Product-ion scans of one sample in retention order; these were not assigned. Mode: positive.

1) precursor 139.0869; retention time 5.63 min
> 50 %: 139.089 | 5–20 %: 91.056 109.066 121.075 122.078

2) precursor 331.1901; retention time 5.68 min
> 50 %: 331.188 | 5–20 %: 95.085 203.119 294.970 | ≤ 5 %: 240.005 253.109 265.837 278.061 326.293 329.191

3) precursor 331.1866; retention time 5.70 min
> 50 %: 331.185 | 5–20 %: 208.213 233.113 248.866 276.167 279.213 307.055 307.874

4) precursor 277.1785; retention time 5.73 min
> 50 %: 221.113 277.176 | 20–50 %: 165.059 176.114 | 5–20 %: 131.084 137.059 151.105 153.134 166.040 193.119 197.131 203.080 220.935 221.066 221.922 222.114 241.191 242.196 248.003 259.056 259.110 | ≤ 5 %: 191.071

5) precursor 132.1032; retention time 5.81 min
> 50 %: 132.104 | 20–50 %: 86.100

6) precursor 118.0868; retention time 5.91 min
> 50 %: 118.087 | ≤ 5 %: 99.050

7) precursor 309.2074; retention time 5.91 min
> 50 %: 115.041 221.119 309.211 | 20–50 %: 175.117 193.123 222.116 | 5–20 %: 85.027 161.097 165.052 180.115 184.118 188.052 197.080 204.114 207.107 225.123 235.133 249.129 252.985 253.063 253.149 254.148 265.188 277.187 284.098 284.925 297.101 307.266

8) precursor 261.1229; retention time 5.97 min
> 50 %: 261.123 | 5–20 %: 110.072 136.069 225.146 228.975 | ≤ 5 %: 186.082

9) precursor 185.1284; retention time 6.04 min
> 50 %: 185.129 | 20–50 %: 183.115

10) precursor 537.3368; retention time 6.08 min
> 50 %: 537.337 | 5–20 %: 101.065 116.062 171.062 173.133 201.113 242.177 259.106 308.143 420.280 493.338 | ≤ 5 %: 242.285 284.068

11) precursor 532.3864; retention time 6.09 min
> 50 %: 116.068 119.088 129.101 139.075 173.090 175.031 175.101 177.109 228.165 242.276 277.219 330.151 360.210 377.214 403.239 404.238 437.198 441.200 515.352 516.359 | 20–50 %: 143.100 221.022 233.188 275.191 363.936 399.200 472.213 515.302

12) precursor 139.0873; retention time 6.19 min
> 50 %: 139.084 | 5–20 %: 120.047 121.076 130.072

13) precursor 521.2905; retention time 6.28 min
> 50 %: 521.284 | 20–50 %: 194.996 | 5–20 %: 194.161 229.928 237.155 249.089 269.039 279.040 307.071 313.285 319.213 321.097 324.213 327.249 327.300 375.199 380.292 417.116 430.234 436.229 440.092 479.111 479.253 504.281 517.003 519.541 | ≤ 5 %: 227.055 439.240

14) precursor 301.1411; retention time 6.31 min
> 50 %: 95.083 241.957 245.085 | 20–50 %: 124.113 250.879 282.041 299.186 | 5–20 %: 280.967

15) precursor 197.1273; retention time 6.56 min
> 50 %: 197.125 | 5–20 %: 91.051 97.093 143.974 169.129 | ≤ 5 %: 97.068 154.068 190.932 190.983

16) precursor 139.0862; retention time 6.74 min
> 50 %: 139.089 | 20–50 %: 109.076

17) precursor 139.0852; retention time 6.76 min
> 50 %: 139.086 | 5–20 %: 138.013 | ≤ 5 %: 138.043 139.254

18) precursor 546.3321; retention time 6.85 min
> 50 %: 375.168 487.298 | 20–50 %: 263.045 319.109 431.238 | 5–20 %: 320.113 376.177 432.233 488.296 489.305 | ≤ 5 %: 187.027 227.134 263.994 264.037 264.059 291.057 337.114 375.092 375.989 377.180 393.170 432.314 433.206 434.219 483.286 487.207 488.226 509.272

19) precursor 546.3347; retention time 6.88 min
> 50 %: 263.045 375.167 487.284 | 20–50 %: 319.110 376.168 431.226 432.232 488.298 | 5–20 %: 228.128 243.077 262.989 264.043 320.110 375.096 375.128 432.182 433.243 489.306 509.181 543.306 | ≤ 5 %: 194.997 303.181 321.107 377.180 431.170 487.184 503.171 509.268

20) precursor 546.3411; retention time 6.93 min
> 50 %: 375.169 487.296 | 20–50 %: 263.041 319.109 431.234 487.223 488.303 | 5–20 %: 76.999 116.076 119.080 185.125 247.015 309.212 310.865 339.169 349.029 374.205 376.152 376.187 433.227 433.269 488.219 488.252 489.287 505.263 509.269 | ≤ 5 %: 450.148 544.460

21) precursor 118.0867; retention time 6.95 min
> 50 %: 118.086 | 5–20 %: 117.966

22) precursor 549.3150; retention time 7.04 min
> 50 %: 176.995 194.998 269.035 291.078 371.222 419.796 487.300 547.222 | 20–50 %: 86.076 187.140 192.090 199.173 228.112 228.181 229.140 235.166 265.058 355.321 376.191 396.251 457.294 459.927 488.302 497.062 505.882 530.321 544.196 547.197

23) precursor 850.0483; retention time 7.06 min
> 50 %: 808.001 | 20–50 %: 809.016 850.042 | 5–20 %: 120.046 120.066 205.123 228.132 230.929 243.128 245.942 264.079 289.093 307.107 320.916 341.224 355.328 398.105 420.184 442.010 509.465 534.264 555.355 563.961 675.955 675.980 693.973 807.900 809.991

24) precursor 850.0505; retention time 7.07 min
> 50 %: 808.001 850.056 | 20–50 %: 675.968 807.924 808.997 | 5–20 %: 120.082 200.136 229.145 236.960 245.905 269.913 275.208 307.116 308.106 314.167 319.918 376.181 420.158 420.198 432.916 533.216 546.202 563.962 570.595 655.987 676.978 679.840 689.419

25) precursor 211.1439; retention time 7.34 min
> 50 %: 211.141 | ≤ 5 %: 183.145

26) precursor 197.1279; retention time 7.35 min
> 50 %: 197.125 | 5–20 %: 155.965 181.037

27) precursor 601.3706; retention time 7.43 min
> 50 %: 323.177 | 20–50 %: 107.050 131.076 267.120 268.939 309.896 324.165 434.180 489.250 527.317 | 5–20 %: 203.145 220.172 268.104 356.920 471.233 489.196 523.291 545.256 547.303 583.385

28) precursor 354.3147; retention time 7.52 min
> 50 %: 354.318 | 20–50 %: 235.141 331.286 332.306 349.303 | 5–20 %: 93.042 135.078 137.098 222.018 222.057 236.015 252.271 265.250 287.841 314.301 335.273 352.257 | ≤ 5 %: 332.681

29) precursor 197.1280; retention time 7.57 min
> 50 %: 197.131 | 5–20 %: 91.058 98.068 100.081 135.100 169.131

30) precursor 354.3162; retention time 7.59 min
> 50 %: 331.307 354.319 | 20–50 %: 101.044 123.117 125.028 127.093 283.228 | 5–20 %: 172.005 223.046 250.091 300.292 332.313 338.338 351.195

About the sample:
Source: Staphylococcus pettenkoferi
MS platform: maXis
This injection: medium: Tryptic Soy Broth; material: bacterial culture supernatant extract; extract: methanol; setting: healthy human skin isolate
Study: Staphylococcus healthy skin isolates
Accession: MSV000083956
